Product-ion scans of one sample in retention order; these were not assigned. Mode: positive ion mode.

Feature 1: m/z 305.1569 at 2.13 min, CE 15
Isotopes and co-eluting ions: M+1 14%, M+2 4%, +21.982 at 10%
#1 130.0653   1000
#2 244.0938   890
#3 161.0746   807
#4 244.0261   772
#5 160.0045   719
#6 155.0493   623
#7 145.0772   605
#8 112.0023   579
#9 241.1429   562
#10 120.0028   526
#11 175.1201   526
#12 188.0731   509
#13 206.0619   500
#14 131.0871   482

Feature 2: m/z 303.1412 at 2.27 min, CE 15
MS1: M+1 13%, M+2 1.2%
#1 258.0434   1000
#2 215.0404   838
#3 291.0252   303
#4 259.0454   285
#5 263.0427   284
#6 172.0440   251
#7 153.0201   221
#8 258.0513   211
#9 142.0674   203
#10 115.0385   193
#11 239.0823   186
#12 113.0980   184
#13 188.0817   184
#14 124.0061   180

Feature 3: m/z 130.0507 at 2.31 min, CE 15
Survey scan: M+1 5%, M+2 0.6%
#1 130.0511   1000
#2 103.0565   592
#3 104.0491   458
#4 128.0645   425
#5 115.0540   242
#6 105.0454   233
#7 105.0713   200
#8 116.0488   175

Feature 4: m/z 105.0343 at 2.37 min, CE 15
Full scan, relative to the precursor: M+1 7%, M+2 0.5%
#1 105.0327   1000
#2 105.0387   908
#3 105.0707   287

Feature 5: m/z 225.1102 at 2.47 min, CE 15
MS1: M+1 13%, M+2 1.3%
#1 121.0287   1000
#2 131.0888   765
#3 211.0305   716
#4 122.0623   684
#5 128.0628   684
#6 173.1364   684
#7 194.2446   684
#8 195.0926   684
#9 107.0486   680
#10 165.0890   667
#11 213.7791   619
#12 179.0240   586
#13 133.1000   570
#14 135.0908   537

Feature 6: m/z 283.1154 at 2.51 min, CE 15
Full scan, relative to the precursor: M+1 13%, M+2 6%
#1 283.1188   1000
#2 283.1116   594
#3 194.1146   258
#4 194.1229   242
#5 134.0605   226
#6 136.0781   221
#7 176.1066   196
#8 159.0818   193
#9 118.0674   170
#10 103.0547   165
#11 117.1568   150
#12 131.0478   132
#13 197.0601   130
#14 239.1267   127

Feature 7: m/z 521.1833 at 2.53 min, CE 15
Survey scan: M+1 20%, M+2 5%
#1 345.1515   1000
#2 147.0441   267
#3 521.1806   242
#4 346.1536   167
#5 173.0957   152
#6 293.1518   151
#7 265.1603   113
#8 213.0883   102
#9 345.1100   100
#10 135.1165   93
#11 346.1088   84
#12 349.1563   84
#13 329.1739   81
#14 385.0619   80

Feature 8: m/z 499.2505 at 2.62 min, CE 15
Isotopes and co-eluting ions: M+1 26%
#1 254.0722   1000
#2 499.2535   482
#3 324.0362   363
#4 323.2198   306
#5 197.9991   291
#6 326.0988   229
#7 170.0043   225
#8 323.1493   159
#9 155.9987   155
#10 325.1107   145
#11 257.0499   143
#12 188.0362   136
#13 269.1288   136
#14 257.0804   131

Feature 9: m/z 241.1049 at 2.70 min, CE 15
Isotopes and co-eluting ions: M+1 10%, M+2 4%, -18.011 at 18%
#1 184.0760   1000
#2 215.1091   866
#3 219.2349   671
#4 133.1622   643
#5 186.9593   634
#6 187.2104   573
#7 115.0152   572
#8 199.0851   561
#9 162.1174   549
#10 147.0806   537
#11 154.0674   537
#12 134.8937   524
#13 146.8401   524
#14 196.0766   524

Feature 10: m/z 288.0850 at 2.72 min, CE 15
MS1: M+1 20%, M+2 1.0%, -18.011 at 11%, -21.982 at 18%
#1 133.0663   1000
#2 165.9857   937
#3 272.1261   937
#4 128.0626   904
#5 168.9839   899
#6 274.1115   823
#7 225.0579   595
#8 233.0288   595
#9 151.0354   583
#10 171.1191   570
#11 115.0562   567
#12 200.1028   557
#13 147.0918   519
#14 174.0675   519

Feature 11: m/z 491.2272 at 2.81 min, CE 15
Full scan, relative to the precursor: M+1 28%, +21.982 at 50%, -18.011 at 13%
#1 349.1825   1000
#2 222.0420   769
#3 159.0809   667
#4 207.1179   646
#5 231.1170   640
#6 321.1856   634
#7 178.0542   603
#8 232.9846   578
#9 169.0979   528
#10 177.0893   523
#11 283.0496   498
#12 128.0623   492
#13 223.1150   492
#14 235.1125   492

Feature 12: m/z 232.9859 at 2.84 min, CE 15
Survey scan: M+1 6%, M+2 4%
#1 130.0656   1000
#2 131.8869   650
#3 143.0334   575
#4 176.0766   457
#5 131.0837   426
#6 217.0686   418
#7 229.0241   410
#8 222.7881   395
#9 198.8465   356
#10 107.1015   348
#11 175.9675   348
#12 132.8289   325
#13 118.0094   310
#14 119.9588   310

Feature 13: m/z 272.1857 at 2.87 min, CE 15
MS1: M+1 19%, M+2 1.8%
#1 272.1860   1000
#2 144.1060   117
#3 213.1098   117
#4 232.9869   102
#5 167.0434   101
#6 246.0502   101
#7 186.0917   98
#8 213.1161   95
#9 153.0329   91
#10 148.9873   79
#11 144.1013   77
#12 103.0588   72
#13 136.0423   67
#14 122.0871   64

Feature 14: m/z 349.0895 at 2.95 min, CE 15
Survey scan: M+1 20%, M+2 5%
#1 163.0076   1000
#2 147.9837   655
#3 226.9700   312
#4 147.0107   150
#5 164.0131   108
#6 150.0981   75
#7 244.9848   64
#8 115.0568   51
#9 119.0878   51
#10 103.0570   47
#11 264.8139   47
#12 304.0824   44
#13 175.0425   42
#14 223.0930   41

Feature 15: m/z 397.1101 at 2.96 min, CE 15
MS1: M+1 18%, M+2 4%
#1 223.0945   1000
#2 221.0801   64
#3 222.0829   61
#4 263.1318   55
#5 172.0625   46
#6 316.1140   45
#7 176.0726   37
#8 397.1133   36
#9 224.0967   35
#10 175.0803   35
#11 109.1055   33
#12 177.0352   33
#13 230.0865   32
#14 168.9930   31

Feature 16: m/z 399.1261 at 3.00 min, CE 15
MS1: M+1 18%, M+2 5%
#1 227.1255   1000
#2 223.0944   486
#3 151.0752   68
#4 224.0980   68
#5 123.0821   46
#6 149.0989   36
#7 350.9645   36
#8 269.1056   35
#9 136.0754   34
#10 144.0822   32
#11 204.1386   32
#12 181.0867   30
#13 333.0212   28
#14 124.0746   28

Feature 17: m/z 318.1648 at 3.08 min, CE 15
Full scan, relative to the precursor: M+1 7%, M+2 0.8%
#1 191.0413   1000
#2 199.1370   983
#3 110.9757   900
#4 189.9959   867
#5 210.0418   850
#6 131.0480   817
#7 132.0597   783
#8 125.0254   767
#9 209.0401   767
#10 168.0674   733
#11 231.0645   733
#12 215.0889   717
#13 221.0475   717
#14 237.8912   717

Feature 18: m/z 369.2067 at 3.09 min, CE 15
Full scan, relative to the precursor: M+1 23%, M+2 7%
#1 369.2052   1000
#2 177.0907   120
#3 197.0278   114
#4 168.0476   101
#5 198.9851   95
#6 290.0222   73
#7 327.0898   73
#8 171.0805   71
#9 314.0909   66
#10 327.1505   66
#11 277.1794   62
#12 309.1415   62
#13 121.0632   61
#14 180.0705   59

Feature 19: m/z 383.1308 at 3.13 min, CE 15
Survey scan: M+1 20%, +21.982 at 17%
#1 209.1152   1000
#2 163.9693   828
#3 207.1002   791
#4 208.1030   284
#5 173.9531   272
#6 207.0663   167
#7 149.0623   155
#8 368.0718   153
#9 113.9885   143
#10 117.0687   139
#11 123.8954   136
#12 282.0835   134
#13 153.0209   131
#14 177.0516   124

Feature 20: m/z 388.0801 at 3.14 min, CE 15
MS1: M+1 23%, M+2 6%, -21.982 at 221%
#1 388.0795   1000
#2 315.0531   75
#3 214.0885   57
#4 149.9094   55
#5 118.0794   51
#6 119.0865   50
#7 149.0249   49
#8 272.0924   46
#9 177.0944   45
#10 220.0209   45
#11 131.0871   42
#12 193.1056   39
#13 262.0332   37
#14 198.0938   36

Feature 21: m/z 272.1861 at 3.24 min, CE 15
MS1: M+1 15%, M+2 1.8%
#1 130.0646   1000
#2 150.9142   953
#3 241.7935   659
#4 201.0978   553
#5 202.9986   518
#6 134.0583   506
#7 148.0863   482
#8 156.8607   471
#9 170.0251   471
#10 146.0650   459
#11 213.0526   459
#12 229.0953   447
#13 214.0701   435
#14 116.0725   400

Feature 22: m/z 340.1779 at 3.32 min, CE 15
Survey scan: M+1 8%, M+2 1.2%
#1 289.6892   1000
#2 287.8252   960
#3 107.0483   724
#4 269.9777   710
#5 296.2427   710
#6 340.1810   697
#7 328.2187   671
#8 168.0107   630
#9 241.1016   619
#10 133.1312   579
#11 209.1676   579
#12 293.0793   579
#13 122.0357   553
#14 214.9821   553

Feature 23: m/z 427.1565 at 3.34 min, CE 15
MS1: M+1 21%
#1 251.1260   1000
#2 427.1589   230
#3 252.1292   211
#4 251.1607   142
#5 189.0926   96
#6 191.1046   57
#7 176.9652   57
#8 119.0865   48
#9 253.1451   45
#10 304.9705   44
#11 165.0921   43
#12 133.1058   41
#13 131.0857   40
#14 127.0784   40

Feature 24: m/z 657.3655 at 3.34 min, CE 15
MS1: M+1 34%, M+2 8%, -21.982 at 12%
#1 657.3656   1000
#2 221.1335   67
#3 292.0757   58
#4 492.0585   52
#5 238.0748   49
#6 345.1503   48
#7 251.1102   47
#8 568.0743   44
#9 345.1605   43
#10 166.0862   43
#11 227.0028   40
#12 366.1432   39
#13 209.1208   37
#14 430.7064   37

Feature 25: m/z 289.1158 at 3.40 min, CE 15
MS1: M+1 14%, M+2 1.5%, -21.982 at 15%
#1 289.1146   1000
#2 130.0669   468
#3 185.0943   355
#4 163.1730   333
#5 111.8908   312
#6 192.9884   296
#7 225.9057   296
#8 138.9872   280
#9 280.2015   280
#10 217.9953   269
#11 273.0906   269
#12 251.0332   263
#13 130.0770   253
#14 100.0801   247

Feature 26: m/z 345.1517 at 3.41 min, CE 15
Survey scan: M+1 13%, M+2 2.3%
#1 345.1489   1000
#2 179.0874   571
#3 175.0058   558
#4 245.0964   459
#5 140.1470   453
#6 145.1027   439
#7 204.8387   411
#8 143.0853   391
#9 154.1640   370
#10 207.1189   363
#11 215.1440   321
#12 117.0702   314
#13 157.0652   314
#14 189.0034   307

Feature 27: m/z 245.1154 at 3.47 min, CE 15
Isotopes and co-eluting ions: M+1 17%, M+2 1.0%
#1 133.9826   1000
#2 147.9969   945
#3 141.0698   873
#4 229.1249   818
#5 239.9522   800
#6 129.0737   782
#7 131.0497   691
#8 136.0536   691
#9 243.0683   636
#10 116.0557   618
#11 202.1130   618
#12 227.1081   618
#13 201.1683   600
#14 146.0626   527

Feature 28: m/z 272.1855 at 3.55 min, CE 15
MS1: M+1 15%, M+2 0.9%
#1 176.9644   1000
#2 194.9757   396
#3 220.1721   385
#4 115.0556   351
#5 191.9842   316
#6 120.9746   310
#7 221.1726   305
#8 144.0582   276
#9 191.9444   270
#10 238.1881   270
#11 193.9923   264
#12 216.1049   264
#13 247.1227   241
#14 148.9902   230

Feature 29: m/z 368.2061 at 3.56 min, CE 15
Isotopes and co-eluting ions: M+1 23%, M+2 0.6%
#1 105.0688   1000
#2 133.1011   465
#3 161.0950   395
#4 174.0035   395
#5 154.0755   380
#6 162.0518   357
#7 176.8824   349
#8 189.0920   349
#9 351.2141   341
#10 151.1159   326
#11 153.0213   302
#12 328.1815   287
#13 368.2072   287
#14 136.0772   256

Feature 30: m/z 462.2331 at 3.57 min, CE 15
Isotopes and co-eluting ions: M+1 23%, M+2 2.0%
#1 153.0169   1000
#2 289.0732   918
#3 462.2329   753
#4 287.0866   714
#5 133.0656   481
#6 170.0561   381
#7 223.9785   363
#8 161.0584   358
#9 189.0647   298
#10 325.0738   263
#11 269.0951   243
#12 154.0199   236
#13 377.1177   214
#14 270.1142   211

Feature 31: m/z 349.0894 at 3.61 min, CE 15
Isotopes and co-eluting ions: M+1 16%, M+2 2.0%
#1 159.1152   1000
#2 130.1314   976
#3 202.0178   962
#4 153.0733   919
#5 131.0867   905
#6 117.0735   845
#7 205.0175   806
#8 249.1680   806
#9 214.0547   707
#10 278.1161   693
#11 305.1519   679
#12 148.9880   580
#13 151.1119   580
#14 174.9966   580

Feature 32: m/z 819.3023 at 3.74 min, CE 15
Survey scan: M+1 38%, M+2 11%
#1 421.1467   1000
#2 422.1501   184
#3 403.1367   45
#4 423.1512   35
#5 341.1362   24

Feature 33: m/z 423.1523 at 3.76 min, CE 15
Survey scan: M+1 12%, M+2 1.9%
#1 423.1506   1000
#2 324.1288   244
#3 404.1428   146
#4 341.1349   135
#5 342.1418   123
#6 159.1198   119
#7 281.0749   118
#8 246.1217   116
#9 159.1145   106
#10 120.0903   99
#11 247.1033   89
#12 296.1392   86
#13 131.0870   80
#14 175.0718   79

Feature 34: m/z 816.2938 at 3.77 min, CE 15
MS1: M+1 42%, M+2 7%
#1 421.1467   1000
#2 403.1375   53
#3 281.0726   32
#4 586.3276   28
#5 422.1561   21

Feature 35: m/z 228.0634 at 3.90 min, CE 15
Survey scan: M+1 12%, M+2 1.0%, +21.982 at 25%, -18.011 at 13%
#1 117.0710   1000
#2 159.1199   851
#3 189.0195   740
#4 197.0652   740
#5 110.9778   552
#6 150.9128   521
#7 163.0769   510
#8 154.0792   506
#9 142.0763   490
#10 153.0681   466
#11 152.0678   420
#12 202.0610   417
#13 148.9908   406
#14 215.0757   406

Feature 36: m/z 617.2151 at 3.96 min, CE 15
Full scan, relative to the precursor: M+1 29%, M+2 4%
#1 261.0781   1000
#2 224.0965   898
#3 159.1170   767
#4 233.0974   613
#5 233.1043   525
#6 393.1364   521
#7 117.0713   393
#8 205.1215   380
#9 163.0772   341
#10 447.1859   323
#11 411.1482   302
#12 203.0723   263
#13 140.0498   215
#14 210.0519   166

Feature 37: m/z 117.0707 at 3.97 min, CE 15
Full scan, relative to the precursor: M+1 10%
#1 115.0551   1000
#2 117.0702   238

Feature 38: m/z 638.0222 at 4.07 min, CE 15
#1 159.1134   1000
#2 544.3313   970
#3 117.0663   906
#4 613.3701   810
#5 543.3158   714
#6 175.1205   699
#7 186.0861   688
#8 543.3283   681
#9 145.0615   631
#10 314.0518   551
#11 638.0264   527
#12 214.0819   523
#13 232.0925   467
#14 583.9960   466

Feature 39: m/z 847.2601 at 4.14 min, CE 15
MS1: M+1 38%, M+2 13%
#1 435.1251   1000
#2 436.1285   191
#3 417.1148   45
#4 437.1297   29
#5 355.1163   26

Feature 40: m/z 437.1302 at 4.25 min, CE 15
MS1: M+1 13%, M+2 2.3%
#1 301.1011   1000
#2 261.0794   739
#3 169.0615   516
#4 176.0264   505
#5 419.1297   480
#6 419.1383   475
#7 201.0605   467
#8 326.0839   456
#9 244.1075   447
#10 166.0067   445
#11 259.0943   430
#12 266.0595   430
#13 310.1626   421
#14 208.0224   387

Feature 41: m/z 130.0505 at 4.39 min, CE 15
#1 103.0546   1000
#2 124.1498   500
#3 128.0593   230

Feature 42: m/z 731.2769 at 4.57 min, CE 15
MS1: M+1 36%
#1 385.1159   1000
#2 731.2772   752
#3 555.2475   373
#4 209.0858   235
#5 386.1194   210
#6 191.0744   203
#7 281.1063   163
#8 325.0955   160
#9 297.1056   153
#10 297.0985   137
#11 561.1481   127
#12 269.1048   90
#13 279.0923   81
#14 237.0800   69

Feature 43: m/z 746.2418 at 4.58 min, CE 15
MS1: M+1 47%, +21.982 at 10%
#1 292.0761   1000
#2 266.0604   725
#3 403.0888   623
#4 401.0878   599
#5 310.0860   573
#6 400.0810   422
#7 135.1178   411
#8 284.0690   404
#9 227.0581   310
#10 297.0799   310
#11 267.0688   282
#12 279.0651   281
#13 402.0921   199
#14 147.9975   188

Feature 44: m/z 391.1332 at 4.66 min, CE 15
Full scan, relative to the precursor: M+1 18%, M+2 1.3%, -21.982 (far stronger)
#1 191.1064   1000
#2 145.1031   655
#3 117.0706   500
#4 391.1318   277
#5 149.0238   252
#6 281.0532   123
#7 149.9760   119
#8 141.0205   113
#9 159.0857   113
#10 286.9657   101
#11 194.0232   91
#12 251.1248   85
#13 347.1534   85
#14 173.2256   83

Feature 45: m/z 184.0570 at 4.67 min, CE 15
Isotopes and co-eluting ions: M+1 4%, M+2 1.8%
#1 108.9858   1000
#2 145.0898   369
#3 149.1421   369
#4 142.0735   338
#5 115.0520   308
#6 110.9838   292
#7 168.0677   292
#8 118.0764   261
#9 115.9590   231
#10 100.9566   215
#11 128.0482   215

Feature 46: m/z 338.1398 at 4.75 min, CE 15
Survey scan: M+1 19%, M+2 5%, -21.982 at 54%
#1 338.1376   1000
#2 121.0119   771
#3 174.9587   703
#4 204.1907   689
#5 218.8684   662
#6 159.0291   648
#7 244.2180   622
#8 258.8300   608
#9 265.9153   595
#10 274.7924   595
#11 130.0282   581
#12 128.0302   567
#13 183.9901   534
#14 199.0881   527

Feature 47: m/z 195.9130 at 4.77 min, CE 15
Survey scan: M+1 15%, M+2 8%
#1 154.8920   1000
#2 103.0575   969
#3 141.0706   906
#4 165.0733   844
#5 115.8509   811
#6 159.0898   624
#7 110.0725   594
#8 151.0883   594
#9 138.9636   562
#10 136.0778   530
#11 128.0605   500
#12 124.0047   469
#13 167.0694   469

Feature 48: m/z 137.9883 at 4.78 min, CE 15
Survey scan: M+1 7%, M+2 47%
#1 115.0549   1000
#2 132.2818   857

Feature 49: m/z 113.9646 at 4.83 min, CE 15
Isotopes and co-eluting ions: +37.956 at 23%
#1 100.7026   1000
#2 102.6443   945
#3 109.7491   746
#4 105.2110   722
#5 107.4420   667
#6 109.4973   611
#7 102.9476   556
#8 111.0387   556
#9 107.8002   470
#10 103.3120   389

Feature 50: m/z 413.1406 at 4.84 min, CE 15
#1 237.1082   1000
#2 396.0782   338
#3 159.1148   298
#4 159.1196   274
#5 223.1677   234
#6 159.1022   194
#7 140.0690   189
#8 152.0546   189
#9 397.0251   189
#10 354.0450   185
#11 356.7343   180
#12 221.0854   171
#13 240.1321   167
#14 256.2065   162

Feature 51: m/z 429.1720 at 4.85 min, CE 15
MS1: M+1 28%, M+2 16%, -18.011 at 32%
#1 191.1039   1000
#2 429.1676   918
#3 304.0841   808
#4 237.0823   713
#5 351.9387   692
#6 226.0260   640
#7 297.0985   487
#8 162.0934   483
#9 253.1371   462
#10 177.1364   451
#11 197.0561   451
#12 384.1561   430
#13 144.0831   409
#14 153.0551   409

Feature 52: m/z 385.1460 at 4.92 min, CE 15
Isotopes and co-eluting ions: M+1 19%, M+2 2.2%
#1 167.0084   1000
#2 269.8536   956
#3 255.0491   933
#4 189.0013   911
#5 228.9723   911
#6 234.0914   911
#7 346.0190   911
#8 385.1491   911
#9 225.0253   844
#10 162.0556   778
#11 235.8540   778
#12 163.0744   733
#13 260.0514   711
#14 186.1010   689

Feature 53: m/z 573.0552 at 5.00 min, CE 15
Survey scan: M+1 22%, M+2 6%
#1 265.9509   1000
#2 428.0178   670
#3 416.0133   571
#4 458.0308   556
#5 369.0089   417
#6 354.9872   381
#7 355.9935   364
#8 232.9534   361
#9 355.9997   349
#10 307.9725   340
#11 370.0107   304
#12 412.0242   283
#13 266.9525   278
#14 417.0341   278

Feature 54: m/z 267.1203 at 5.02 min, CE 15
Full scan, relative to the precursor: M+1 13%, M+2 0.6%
#1 267.1213   1000
#2 115.0547   316
#3 242.8010   194
#4 254.2612   186
#5 261.0316   169
#6 157.8983   165
#7 211.1482   165
#8 259.8399   156
#9 173.0988   152
#10 254.9616   148
#11 265.0372   143
#12 129.0727   139
#13 181.0967   139
#14 184.0519   135

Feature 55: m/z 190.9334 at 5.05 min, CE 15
#1 105.0714   1000
#2 148.1204   614
#3 131.0817   587
#4 147.9992   545
#5 110.0721   541
#6 108.0588   523
#7 171.0805   477
#8 106.0624   470
#9 189.0709   455
#10 129.0677   454
#11 148.0253   432
#12 121.8925   386
#13 143.0890   341
#14 172.0522   341

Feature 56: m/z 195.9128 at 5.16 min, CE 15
#1 167.0732   1000
#2 152.1202   739
#3 159.0483   739
#4 120.8625   626
#5 191.7724   609
#6 110.0597   565
#7 112.9653   565
#8 129.0752   565
#9 136.0801   565
#10 137.0849   565
#11 118.9194   522
#12 181.0907   500
#13 188.8428   478
#14 122.0204   457

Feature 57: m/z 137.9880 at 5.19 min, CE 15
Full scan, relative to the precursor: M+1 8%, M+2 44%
#1 114.9709   1000

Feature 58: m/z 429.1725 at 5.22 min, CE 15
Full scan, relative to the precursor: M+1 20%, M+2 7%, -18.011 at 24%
#1 253.1403   1000
#2 254.1449   315
#3 191.1076   280
#4 253.0829   280
#5 359.0299   254
#6 317.2936   193
#7 225.0232   187
#8 200.0292   180
#9 324.8022   180
#10 153.0679   158
#11 339.2670   154
#12 204.1018   151
#13 263.8123   145
#14 358.0038   141

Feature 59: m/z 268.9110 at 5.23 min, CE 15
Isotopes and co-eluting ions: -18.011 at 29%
#1 108.0464   1000
#2 130.0485   914
#3 148.9219   914
#4 147.0150   896
#5 132.9035   896
#6 149.9058   862
#7 166.9304   698
#8 204.0739   689
#9 155.8605   655
#10 151.0972   604
#11 197.0608   604
#12 209.1110   586
#13 193.0518   552
#14 204.9946   552

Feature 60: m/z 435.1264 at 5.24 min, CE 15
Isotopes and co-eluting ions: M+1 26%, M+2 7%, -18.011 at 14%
#1 220.9896   1000
#2 435.1309   824
#3 278.0188   653
#4 258.1111   555
#5 208.9846   525
#6 152.0572   515
#7 237.2167   495
#8 145.0776   485
#9 245.0777   456
#10 347.1757   456
#11 201.1665   446
#12 126.9733   425
#13 326.0206   376
#14 171.1208   366

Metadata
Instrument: Waters SYNAPT G2-S
